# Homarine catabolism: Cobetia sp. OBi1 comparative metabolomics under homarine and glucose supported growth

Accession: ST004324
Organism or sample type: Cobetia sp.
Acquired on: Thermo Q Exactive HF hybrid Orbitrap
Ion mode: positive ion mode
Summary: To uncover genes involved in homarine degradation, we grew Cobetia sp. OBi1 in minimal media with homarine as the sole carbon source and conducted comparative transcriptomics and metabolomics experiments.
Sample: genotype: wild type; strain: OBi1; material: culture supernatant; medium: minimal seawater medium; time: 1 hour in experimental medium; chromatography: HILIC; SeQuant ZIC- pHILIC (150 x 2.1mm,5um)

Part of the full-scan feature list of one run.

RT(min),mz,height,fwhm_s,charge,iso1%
3.19,162.055,1.8e4,17,-,-
3.20,139.076,2.3e4,11,-,-
3.20,521.359,1.9e4,9,-,-
3.20,164.067,1.9e4,6,-,-
3.20,209.154,1.8e4,17,-,-
3.20,106.066,1.8e4,6,-,-
3.20,184.097,1.6e4,6,-,-
3.23,113.071,1.3e5,34,-,-
3.23,214.984,2.3e4,7,-,-
3.23,288.254,2.3e4,6,-,-
3.25,193.134,2.0e4,13,-,-
3.25,149.060,1.7e4,5,-,-
3.26,105.045,6.5e4,6,-,-
3.26,228.124,2.3e4,21,-,-
3.26,420.215,2.3e4,6,-,-
3.26,400.993,2.1e4,8,-,-
3.26,262.238,1.8e4,16,-,-
3.26,272.259,1.8e4,7,-,-
3.26,145.986,1.7e4,10,-,-
3.28,493.328,3.4e4,27,-,-
3.28,286.118,2.6e4,10,-,-
3.28,288.944,2.2e4,10,-,-
3.28,170.027,2.1e4,6,-,-
3.28,174.149,1.6e4,11,-,-
3.29,153.103,2.2e4,27,-,-
3.29,100.088,2.0e4,9,-,-
3.29,291.273,1.8e4,7,-,-
3.29,361.184,1.6e4,10,-,-
3.31,332.186,2.2e4,12,-,-
3.31,189.124,2.0e4,17,-,-
3.31,164.067,1.9e4,7,-,-
3.33,100.040,2.4e4,10,-,-
3.34,157.098,1.9e4,13,-,-
3.34,416.374,1.8e4,11,-,-
3.34,137.082,1.7e4,6,-,-
3.36,153.066,3.2e4,54,-,-
3.36,204.124,2.2e4,30,-,-
3.36,182.191,1.8e4,7,-,-
3.37,128.954,4.2e4,6,-,-
3.37,279.020,3.4e4,56,-,-
